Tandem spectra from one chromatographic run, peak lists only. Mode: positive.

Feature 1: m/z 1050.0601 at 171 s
ions = [(129.0533, 100.00), (1050.0493, 29.81), (135.0494, 23.85), (150.9799, 21.11), (357.3828, 20.18), (783.1584, 16.52), (880.5785, 16.52), (1016.4811, 16.52), (944.0215, 15.14), (173.8536, 14.67), (321.9179, 13.31), (891.7184, 13.31), (1047.9884, 11.93), (901.9905, 11.01), (821.6545, 10.55), (944.9749, 9.17), (872.6718, 8.26), (986.9160, 5.51)]

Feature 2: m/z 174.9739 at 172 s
ions = [(174.9733, 100.00), (156.9637, 76.17), (134.9408, 42.85), (152.9579, 41.89), (140.9568, 37.13), (138.9523, 35.72), (145.9720, 27.61), (122.9453, 26.20), (120.9544, 24.76), (116.9304, 22.85), (157.9794, 21.90), (124.9712, 21.42), (157.9615, 20.95), (172.9686, 20.95), (172.9868, 20.95), (105.0029, 20.47), (136.9392, 20.00), (159.0248, 20.00)]

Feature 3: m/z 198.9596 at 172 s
ions = [(174.9722, 100.00), (138.9524, 91.60), (140.9649, 90.67), (156.9636, 81.30), (120.9540, 64.50), (176.9773, 58.89), (141.0154, 44.85), (194.8994, 42.99), (120.9387, 41.11), (188.9632, 41.11), (131.9707, 39.26), (168.9725, 39.26), (130.9448, 37.38), (155.0357, 37.38), (176.9707, 37.38), (116.9336, 36.45), (134.9398, 36.45), (125.1580, 34.57)]

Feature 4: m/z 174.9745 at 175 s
ions = [(174.9713, 100.00), (156.9615, 52.49), (138.9507, 35.35), (120.9385, 30.81), (115.9744, 28.52), (158.9495, 23.95), (140.9567, 22.44), (108.0524, 22.06), (88.9522, 21.29), (142.9915, 20.91), (139.9585, 20.53), (116.9342, 18.63), (134.9394, 18.25), (158.9746, 18.25), (150.0284, 17.87), (154.9068, 17.87), (91.9994, 17.11), (169.0240, 17.11)]

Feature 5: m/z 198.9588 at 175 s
ions = [(174.9754, 100.00), (156.9632, 81.74), (138.9593, 47.07), (115.9808, 29.57), (176.9774, 27.73), (116.9310, 24.82), (121.9444, 20.43), (158.9711, 20.43), (113.9851, 19.35), (178.9823, 19.35), (106.9926, 18.98), (157.9742, 18.62), (83.9447, 17.15), (134.9938, 17.15), (167.0316, 17.15), (192.9748, 17.15), (138.9444, 16.78), (50.9001, 16.42)]

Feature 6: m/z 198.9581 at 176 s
ions = [(158.9701, 100.00), (174.9708, 90.77), (134.9395, 69.24), (176.9811, 63.87), (132.8996, 44.60), (114.0648, 40.77), (157.9708, 39.23), (123.0381, 36.16), (156.9620, 35.38), (134.1565, 34.62), (138.9487, 34.62), (192.9775, 34.62), (122.9477, 33.84), (195.0853, 33.84), (136.9391, 32.30), (148.9126, 32.30), (120.9437, 31.54), (121.9526, 31.54)]

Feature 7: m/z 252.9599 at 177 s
ions = [(234.9502, 100.00), (198.9238, 65.67), (216.9331, 60.16), (235.9430, 52.10), (199.9244, 40.26), (236.9405, 36.87), (183.9105, 35.60), (217.9316, 30.52), (218.9295, 28.81), (120.9539, 26.68), (224.0043, 25.42), (97.0148, 22.88), (244.8415, 22.03), (53.9737, 21.61), (134.9383, 21.19), (125.0267, 20.34), (179.9145, 20.34), (168.9801, 19.91)]

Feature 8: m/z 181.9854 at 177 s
ions = [(133.9769, 100.00), (142.9891, 40.28), (97.9667, 35.96), (150.9749, 33.81), (163.8781, 29.49), (101.9507, 28.78), (125.0200, 28.78), (143.0152, 28.05), (116.9292, 27.34), (106.9618, 26.61), (146.9705, 26.61), (172.9606, 26.61), (174.9774, 23.74), (171.0126, 22.30), (141.1807, 21.58), (157.0051, 20.86), (115.9679, 18.70), (152.9505, 13.67)]

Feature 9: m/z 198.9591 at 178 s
ions = [(174.9711, 100.00), (158.9652, 56.54), (176.9822, 53.12), (175.9678, 51.71), (140.9544, 50.34), (68.0687, 44.14), (120.9556, 42.75), (129.9818, 41.38), (188.9740, 41.38), (174.0030, 37.23), (172.0779, 35.86), (139.9619, 34.47), (106.9885, 33.11), (156.9673, 33.11), (189.0341, 33.11), (102.9127, 32.42), (168.9646, 31.71), (170.9633, 30.35)]

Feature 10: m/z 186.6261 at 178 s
ions = [(133.9784, 100.00), (134.9418, 30.91), (150.9432, 28.49), (142.9819, 28.03), (124.9756, 23.19), (134.9892, 22.71), (170.9633, 22.22), (118.9700, 21.74), (135.9728, 21.74), (156.9778, 21.25), (126.9685, 19.32), (152.9462, 19.32), (174.9879, 17.87), (122.9411, 15.45), (120.9542, 14.98), (116.9270, 14.49), (140.9540, 10.14), (135.8453, 8.70)]

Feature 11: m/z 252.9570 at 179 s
ions = [(234.9514, 100.00), (198.9293, 48.29), (180.9186, 29.54), (216.9389, 27.71), (248.9397, 18.20), (138.9733, 16.88), (200.9333, 15.04), (186.9403, 14.77), (155.0108, 14.51), (97.9631, 14.25), (199.9224, 14.25), (118.0003, 13.72), (235.9421, 13.45), (86.9719, 13.20), (151.1827, 12.93), (182.9191, 12.67), (131.0016, 12.14), (168.9258, 11.87)]

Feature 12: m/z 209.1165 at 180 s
ions = [(142.9825, 100.00), (134.9424, 59.47), (154.9613, 41.77), (120.9539, 37.35), (122.9984, 32.91), (194.9043, 32.28), (115.9744, 30.37), (138.9990, 29.74), (128.0552, 28.49), (133.9757, 27.86), (168.9204, 27.22), (156.9727, 26.59), (163.1306, 26.59), (116.9281, 25.32), (170.9581, 22.16), (192.9637, 22.16), (158.9758, 21.52), (141.9614, 15.82)]

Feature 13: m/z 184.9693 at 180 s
ions = [(133.9793, 100.00), (115.9715, 92.58), (125.9689, 45.92), (142.9871, 43.70), (116.9421, 42.97), (124.9770, 42.21), (116.9722, 41.48), (106.9686, 40.75), (104.9682, 39.26), (124.1079, 37.04), (116.0194, 36.30), (134.9799, 36.30), (164.9234, 36.30), (138.9637, 34.81), (156.9722, 34.08), (111.9605, 33.33), (122.9830, 31.10), (134.9501, 31.10)]

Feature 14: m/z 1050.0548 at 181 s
ions = [(129.0499, 100.00), (734.1732, 33.57), (133.0372, 28.47), (545.9708, 27.00), (531.9011, 26.27), (676.0363, 26.27), (52.9040, 25.54), (769.9755, 25.54), (922.0236, 24.82), (241.0357, 21.90), (1006.0217, 21.17), (880.0114, 20.43), (868.7282, 19.70), (1002.9400, 18.25), (921.9435, 17.52), (1006.9758, 15.33), (862.2992, 10.95), (861.1376, 9.49)]

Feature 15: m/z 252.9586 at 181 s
ions = [(234.9487, 100.00), (216.9399, 71.68), (198.9286, 25.54), (208.9347, 18.74), (200.9234, 18.26), (199.9257, 16.63), (218.9335, 15.93), (135.9380, 14.51), (192.0506, 14.28), (174.9906, 13.59), (133.9079, 11.94), (177.9092, 11.94), (164.9234, 11.71), (116.9314, 11.24), (230.9254, 11.00), (122.9367, 10.77), (140.9516, 10.77), (235.9469, 10.30)]

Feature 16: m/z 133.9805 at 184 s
ions = [(133.9792, 100.00), (124.9756, 81.69), (90.9836, 63.33)]

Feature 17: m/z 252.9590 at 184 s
ions = [(234.9486, 100.00), (198.9288, 59.47), (236.9519, 33.08), (216.9379, 30.49), (199.9211, 24.54), (217.9376, 23.43), (136.9438, 21.19), (141.1547, 20.07), (152.9555, 19.34), (186.9159, 19.34), (116.9787, 18.96), (141.0603, 18.96), (199.9376, 18.96), (230.9288, 18.96), (234.2677, 18.59), (235.9550, 18.59), (156.9653, 17.47), (194.8106, 17.10)]

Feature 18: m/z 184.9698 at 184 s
ions = [(133.9792, 100.00), (151.0751, 85.11), (142.9845, 60.64), (124.9756, 59.57), (107.9636, 55.32), (141.9638, 53.17), (119.9392, 52.15), (153.9531, 52.15), (115.9701, 51.07), (151.0409, 51.07), (156.9753, 50.00), (130.9607, 48.93), (98.9595, 46.80), (120.9605, 46.80), (174.9775, 46.80), (97.9710, 45.75), (127.9405, 45.75), (104.9601, 44.68)]

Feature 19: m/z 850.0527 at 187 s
ions = [(808.0009, 100.00), (675.9935, 42.72), (809.0069, 42.26), (635.9851, 37.08), (655.9826, 31.45), (599.7252, 23.47), (223.0234, 22.53), (440.9698, 21.59), (439.9933, 20.65), (441.0283, 20.65), (585.9754, 20.19), (360.9286, 19.25), (543.8403, 19.25), (210.9251, 18.77), (391.9438, 18.77), (397.0345, 18.77), (339.9334, 18.31), (622.4681, 18.31)]

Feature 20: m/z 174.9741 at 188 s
ions = [(174.9720, 100.00), (138.9565, 65.92), (156.9576, 47.80), (82.8914, 41.21), (118.8529, 35.72), (114.0154, 32.96), (142.9835, 32.42), (136.9322, 29.66), (130.0657, 28.56), (134.9440, 28.56), (106.9927, 28.03), (155.0604, 28.03), (163.9597, 28.03), (156.9928, 27.47), (124.9757, 26.37), (144.9815, 26.37), (136.9736, 23.07), (101.0014, 21.42)]

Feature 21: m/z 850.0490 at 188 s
ions = [(807.9988, 100.00), (809.0026, 78.56), (233.9149, 33.76), (451.9315, 33.76), (716.7676, 31.81), (226.9875, 31.18), (809.0779, 28.56), (232.0937, 26.61), (808.1732, 24.67), (543.9515, 24.02), (598.8201, 24.02), (660.6971, 24.02), (173.9795, 23.38), (460.0115, 22.73), (608.9692, 22.73), (215.9624, 22.08), (245.9319, 22.08), (564.9598, 21.42)]

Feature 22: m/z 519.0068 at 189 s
ions = [(433.9607, 100.00), (433.9290, 87.60), (453.9495, 74.27), (413.9148, 63.82), (339.9432, 61.91), (334.4094, 54.30), (388.0487, 52.39), (406.1843, 52.39), (274.8896, 50.49), (381.8729, 49.51), (246.9687, 45.70), (301.8205, 44.75), (326.7163, 44.75), (340.9169, 44.75), (368.7413, 44.75), (442.9767, 44.75), (89.9341, 42.85), (248.9943, 42.85)]

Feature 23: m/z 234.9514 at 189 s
ions = [(198.9305, 100.00), (216.9407, 97.80), (196.9452, 65.23), (176.8923, 64.11), (180.9144, 64.11), (168.9260, 61.96), (165.9056, 57.62), (234.9480, 56.54), (151.9073, 55.42), (142.9821, 54.35), (209.9503, 54.35), (170.9868, 52.20), (135.0956, 51.07), (160.9892, 50.00), (160.9312, 47.83), (208.9977, 47.83), (136.9276, 46.73), (151.0093, 44.56)]

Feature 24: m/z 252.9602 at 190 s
ions = [(216.9380, 100.00), (234.9483, 81.84), (236.9476, 78.27), (252.9603, 70.21), (198.9279, 40.92), (180.9308, 34.84), (238.9259, 32.32), (214.9234, 29.81), (200.9284, 29.30), (203.9093, 28.27), (156.9754, 26.76), (173.9087, 26.27), (185.8980, 26.27), (229.8937, 25.76), (217.9386, 25.24), (198.9651, 24.74), (217.9130, 24.74), (183.9050, 24.24)]

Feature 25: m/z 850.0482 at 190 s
ions = [(807.9939, 100.00), (543.9613, 34.67), (382.8021, 22.71), (411.9510, 22.31), (529.0986, 20.72), (672.9486, 20.72), (268.0002, 20.32), (809.0260, 17.53), (558.7431, 17.13), (675.9437, 16.74), (675.9851, 16.74), (694.9921, 16.74), (808.9850, 16.74), (350.8608, 16.33), (391.9244, 16.33), (807.7438, 16.33), (460.7327, 15.93), (523.9109, 15.93)]

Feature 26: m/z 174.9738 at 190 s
ions = [(174.9712, 100.00), (156.9604, 84.72), (138.9486, 60.69), (120.9399, 47.95), (140.9570, 39.79), (112.8692, 29.59), (113.9683, 25.00), (136.9299, 24.49), (120.9561, 23.47), (122.9497, 23.47), (128.1048, 23.47), (131.9570, 21.94), (136.9718, 21.94), (157.0028, 21.94), (134.9454, 21.42), (171.0232, 21.42), (135.9428, 20.92), (97.9907, 20.41)]

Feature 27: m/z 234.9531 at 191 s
ions = [(198.9356, 100.00), (202.1584, 55.55), (163.0469, 53.51), (200.9328, 52.52), (163.9164, 49.48), (152.9728, 48.48), (186.9276, 48.48), (134.9408, 47.44), (232.9629, 47.44), (143.9944, 44.41), (194.9384, 42.41), (196.9507, 42.41), (148.9346, 41.41), (174.9776, 40.40), (199.9283, 40.40), (135.0009, 39.38), (182.9035, 39.38), (203.9690, 38.38)]

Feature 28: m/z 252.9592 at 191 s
ions = [(234.9484, 100.00), (236.9487, 72.41), (198.9313, 53.71), (216.9321, 52.69), (252.9580, 39.89), (218.9446, 36.45), (168.9294, 27.59), (175.9231, 27.59), (208.9316, 27.10), (239.9412, 27.10), (76.9815, 25.61), (235.9433, 25.61), (45.9943, 25.12), (98.9754, 25.12), (216.9776, 25.12), (217.9570, 25.12), (115.0534, 24.63), (157.9960, 24.63)]

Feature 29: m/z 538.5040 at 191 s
ions = [(451.4836, 100.00), (409.4325, 64.89), (442.4956, 61.72), (432.4559, 60.64), (368.9705, 59.57), (312.9691, 57.47), (397.9863, 56.40), (453.8866, 56.40), (344.2624, 55.32), (395.4722, 54.25), (422.8544, 53.17), (166.0490, 52.15), (471.8145, 51.07), (170.9790, 48.93), (368.4550, 47.88), (325.6964, 45.75), (371.4381, 44.68), (398.8714, 44.68)]

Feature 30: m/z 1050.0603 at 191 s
ions = [(129.0510, 100.00), (66.9903, 59.62), (789.9844, 46.14), (922.5179, 44.24), (131.0603, 43.26), (481.0024, 41.36), (107.9637, 40.38), (130.0589, 35.57), (922.0107, 32.69), (1005.9811, 28.86), (1001.9044, 25.00), (859.8084, 23.07), (867.9496, 23.07), (1023.9819, 21.15), (951.0850, 18.27), (1009.9492, 18.27)]

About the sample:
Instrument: maXis
Study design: Fractions of extracts from 39 marine-derived actinomycete bacterial strains were analysed by LC-MS for natural product discovery. Solvent blanks are interspersed between samples. No experimental comparison is designed.
Run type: blank
Dataset: ICBG Stuffs Upload
